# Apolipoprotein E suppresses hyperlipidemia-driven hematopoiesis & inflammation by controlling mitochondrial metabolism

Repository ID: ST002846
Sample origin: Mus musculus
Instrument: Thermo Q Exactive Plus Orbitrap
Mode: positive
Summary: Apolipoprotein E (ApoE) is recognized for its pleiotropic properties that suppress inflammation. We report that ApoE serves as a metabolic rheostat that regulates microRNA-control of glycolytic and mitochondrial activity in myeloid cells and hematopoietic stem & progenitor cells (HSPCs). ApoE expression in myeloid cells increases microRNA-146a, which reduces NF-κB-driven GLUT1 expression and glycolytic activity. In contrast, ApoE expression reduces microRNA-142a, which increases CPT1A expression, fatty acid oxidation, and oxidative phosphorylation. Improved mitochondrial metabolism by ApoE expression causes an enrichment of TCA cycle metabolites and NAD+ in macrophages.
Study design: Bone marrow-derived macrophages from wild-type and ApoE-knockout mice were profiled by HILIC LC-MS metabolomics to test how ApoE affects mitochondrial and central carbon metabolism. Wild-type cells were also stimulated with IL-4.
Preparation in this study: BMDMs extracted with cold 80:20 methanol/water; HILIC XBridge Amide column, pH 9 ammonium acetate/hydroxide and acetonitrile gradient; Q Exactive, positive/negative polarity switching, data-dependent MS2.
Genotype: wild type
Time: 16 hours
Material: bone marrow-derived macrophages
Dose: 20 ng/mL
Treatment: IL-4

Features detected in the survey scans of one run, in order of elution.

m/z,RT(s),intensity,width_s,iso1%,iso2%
680.534,228,4.7e5,8,-,-
680.652,228,4.6e5,10,76,-
690.433,228,4.5e5,10,-,-
651.522,228,4.3e5,10,-,-
656.528,228,3.9e5,10,-,-
705.443,228,3.7e5,8,-,-
636.505,228,3.7e5,10,-,-
671.622,228,3.5e5,10,-,-
684.930,228,3.5e5,8,119,-
658.315,228,3.2e5,10,-,-
663.219,228,3.2e5,10,-,-
658.916,228,2.9e5,8,-,-
695.771,228,2.9e5,8,-,-
719.895,228,2.8e5,5,-,-
710.335,228,2.7e5,10,-,-
713.947,228,2.6e5,5,-,-
724.787,228,2.6e5,7,-,-
636.624,228,2.5e5,12,-,-
675.548,228,2.4e5,8,-,-
715.115,228,2.4e5,10,-,-
697.437,228,2.3e5,7,51,-
662.718,228,2.3e5,8,-,-
650.011,228,2.2e5,10,-,-
626.952,228,2.2e5,10,-,-
646.297,228,2.2e5,10,-,-
656.637,228,2.2e5,8,-,-
710.447,228,2.2e5,8,-,-
685.987,228,2.1e5,8,-,-
689.532,228,2.1e5,14,-,-
686.432,228,2.1e5,10,-,-
680.624,228,2.0e5,10,-,-
632.400,228,2.0e5,14,-,-
700.662,228,2.0e5,10,-,-
648.035,228,1.9e5,8,-,-
669.922,228,1.9e5,14,-,-
720.007,228,1.8e5,10,-,-
684.730,228,1.6e5,12,-,-
654.515,228,1.3e5,10,-,-
371.327,230,1.2e6,7,-,-
522.356,230,8.6e5,7,25,-
329.316,230,7.4e5,7,-,-
285.290,230,7.4e5,5,-,-
400.342,230,6.3e5,7,-,-
658.515,230,6.1e5,10,-,-
367.132,230,5.8e5,7,-,-
399.358,230,4.0e5,7,-,-
482.361,230,3.8e5,7,-,-
544.340,230,3.8e5,7,-,-
482.325,230,3.7e5,7,-,-
641.005,230,3.6e5,12,-,-
426.358,230,3.5e5,7,-,-
372.311,230,3.5e5,7,-,-
287.222,230,3.5e5,13,-,-
331.205,230,3.0e5,7,-,-
695.214,230,2.9e5,8,133,-
690.321,230,2.9e5,10,186,-
432.280,230,2.7e5,7,-,-
654.413,230,2.6e5,12,-,-
508.376,230,2.6e5,7,-,-
269.211,230,2.5e5,7,-,-
700.551,230,2.4e5,10,-,-
681.095,230,2.4e5,10,68,-
691.935,230,2.2e5,10,-,-
656.080,230,2.1e5,12,-,-
428.374,230,2.1e5,5,-,-
434.339,230,2.0e5,7,-,-
357.347,230,2.0e5,7,-,-
714.197,230,1.7e5,9,-,-
661.641,230,1.6e5,10,-,-
676.525,230,1.6e5,7,-,-
271.275,230,1.4e5,7,-,-
708.571,230,1.2e5,10,-,-
335.106,232,1.5e6,7,16,-
309.127,232,8.8e5,9,-,-
352.132,232,7.0e5,7,-,-
502.293,232,6.9e5,7,-,-
160.043,232,5.7e5,7,-,-
656.302,232,5.7e5,10,-,-
661.194,232,5.6e5,10,-,-
680.761,232,5.2e5,10,-,-
651.411,232,5.0e5,10,-,-
670.867,232,4.8e5,10,-,-
651.300,232,4.6e5,10,-,-
671.823,232,4.6e5,10,-,-
675.758,232,4.5e5,10,-,-
646.519,232,4.5e5,10,-,-
649.610,232,4.4e5,14,-,-
665.975,232,4.4e5,10,-,-
645.308,232,4.3e5,12,-,-
667.220,232,4.3e5,10,43,-
640.805,232,3.6e5,12,-,-
274.201,232,3.4e5,12,-,-
438.298,232,3.4e5,7,-,-
680.928,232,3.4e5,10,48,-
658.716,232,3.3e5,12,-,-
636.736,232,2.8e5,10,-,-
651.634,232,2.6e5,12,-,-
272.186,232,2.6e5,7,-,-
666.421,232,2.5e5,10,-,-
672.025,232,2.5e5,8,-,-
